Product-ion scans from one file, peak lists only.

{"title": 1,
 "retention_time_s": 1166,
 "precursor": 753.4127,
 "mzs": [721.4784, 718.4324, 717.4316, 716.4246, 715.4238, 692.1294, 686.4099, 685.4122, 684.3936, 683.3959, 682.0388, 654.3659, 652.3624, 651.3593, 643.3814, 629.3848, 604.3756, 603.3572, 599.3665, 597.3646, 558.3372, 542.2880, 423.2447, 401.2081, 381.2084, 366.2162, 365.2162, 333.1909, 331.1827, 279.1806, 255.1118, 223.1199, 137.1171, 129.0703, 119.0816, 110.0932],
 "intensities": [8, 39, 100, 13, 34, 6, 9, 7, 9, 30, 13, 7, 11, 39, 8, 25, 11, 11, 7, 14, 7, 7, 6, 7, 8, 9, 37, 10, 12, 12, 6, 6, 15, 6, 8, 8]}

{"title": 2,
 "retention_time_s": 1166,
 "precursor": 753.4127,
 "mzs": [719.4394, 718.4312, 717.4323, 716.4303, 715.4114, 686.4023, 685.3883, 684.3806, 683.3950, 657.4235, 652.3553, 651.3557, 630.3855, 629.3823, 603.3789, 600.3813, 598.3434, 571.3676, 543.3404, 540.3272, 539.3075, 368.2441, 367.2221, 366.1884, 365.2142, 363.1959, 336.2107, 335.2146, 333.1969, 277.1777, 276.1405, 209.1154, 189.0554, 188.1087, 171.1069, 148.1100],
 "intensities": [27, 98, 75, 31, 27, 19, 30, 67, 63, 25, 20, 50, 24, 56, 29, 23, 20, 18, 25, 19, 31, 20, 26, 31, 100, 17, 24, 18, 18, 18, 21, 19, 24, 26, 20, 30]}

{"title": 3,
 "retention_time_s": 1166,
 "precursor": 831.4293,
 "mzs": [831.4292, 829.4193],
 "intensities": [100, 2]}

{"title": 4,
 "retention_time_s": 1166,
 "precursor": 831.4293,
 "mzs": [719.4279, 719.2017, 718.4312, 717.4320, 716.4243, 716.3479, 715.4172, 690.3823, 686.3982, 685.3995, 684.3931, 683.8292, 683.3871, 655.3918, 654.3802, 652.3555, 651.3641, 632.3882, 630.3880, 629.3793, 609.3942, 597.3473, 572.3306, 569.3448, 541.3256, 451.2637, 437.2130, 366.2147, 365.2185, 363.1935, 348.1303, 277.1762, 249.8798, 173.0887, 118.0641, 110.0950],
 "intensities": [27, 7, 91, 100, 15, 16, 54, 7, 15, 32, 41, 7, 67, 16, 20, 15, 12, 8, 21, 33, 6, 14, 7, 7, 10, 17, 7, 20, 57, 7, 8, 11, 6, 9, 7, 16]}

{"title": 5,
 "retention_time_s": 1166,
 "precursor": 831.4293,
 "mzs": [787.3177, 719.9943, 719.4274, 718.4379, 717.7649, 717.4309, 716.4280, 715.4175, 685.3988, 684.4052, 683.3913, 654.3456, 652.3768, 651.3526, 632.1326, 629.3639, 623.3350, 600.3480, 571.6342, 545.2936, 541.4998, 446.2196, 366.2282, 366.1115, 365.2169, 363.1876, 318.3479, 294.1559, 248.1368, 211.1191, 198.1257, 159.0917, 158.0938, 144.0787, 126.0514, 107.0836],
 "intensities": [12, 14, 9, 40, 11, 100, 34, 26, 14, 12, 52, 10, 29, 18, 8, 25, 10, 13, 17, 19, 10, 21, 21, 9, 18, 14, 8, 7, 15, 26, 9, 29, 16, 8, 12, 10]}

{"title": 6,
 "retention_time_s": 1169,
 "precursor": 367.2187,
 "mzs": [367.2198, 365.2108],
 "intensities": [100, 1]}

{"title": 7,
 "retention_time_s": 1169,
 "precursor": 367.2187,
 "mzs": [363.1734, 358.2051, 344.6910, 329.7075, 327.1691, 301.1733, 300.1451, 299.1582, 295.1026, 294.1554, 280.1940, 279.1725, 263.1525, 242.1044, 239.1541, 230.1164, 226.1109, 225.1322, 223.1072, 198.0914, 183.1110, 141.0680, 133.0829, 125.1087, 124.1122, 122.0923, 110.0931, 109.0878, 108.0806],
 "intensities": [7, 4, 7, 4, 4, 5, 3, 4, 5, 5, 5, 4, 4, 5, 3, 15, 8, 6, 6, 7, 14, 4, 3, 16, 100, 11, 5, 27, 15]}

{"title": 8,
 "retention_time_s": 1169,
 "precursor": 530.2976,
 "mzs": [530.2997],
 "intensities": [100]}

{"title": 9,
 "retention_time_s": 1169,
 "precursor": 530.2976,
 "mzs": [507.2954, 487.2725, 431.1896, 417.1912, 406.2496, 405.2520, 377.1804, 349.9436, 345.2348, 323.1005, 306.6828, 287.1374, 271.0796, 266.1177, 261.1478, 258.1250, 249.1351, 241.0979, 237.0644, 236.1333, 234.1377, 221.1094, 210.1266, 208.1154, 194.1164, 192.0751, 188.0619, 183.1129, 172.1057, 170.0916, 165.0441, 144.0807, 127.0533, 126.0546, 123.0938, 123.0450],
 "intensities": [9, 8, 5, 31, 31, 67, 6, 11, 32, 7, 8, 18, 7, 17, 14, 8, 9, 9, 10, 7, 8, 5, 11, 5, 10, 11, 5, 47, 7, 15, 14, 9, 20, 100, 15, 20]}

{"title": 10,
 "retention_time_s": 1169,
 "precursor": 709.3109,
 "mzs": [709.3116],
 "intensities": [100]}

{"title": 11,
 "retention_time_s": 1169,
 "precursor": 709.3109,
 "mzs": [335.1417, 277.1752, 182.0948, 180.0715, 172.0659, 158.0569, 152.1034, 151.0974, 146.0363, 137.0530, 135.0975, 122.0926, 121.0886, 120.0824],
 "intensities": [5, 5, 14, 8, 3, 5, 15, 100, 3, 3, 3, 10, 19, 5]}

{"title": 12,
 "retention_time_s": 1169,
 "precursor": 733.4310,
 "mzs": [733.4327],
 "intensities": [100]}
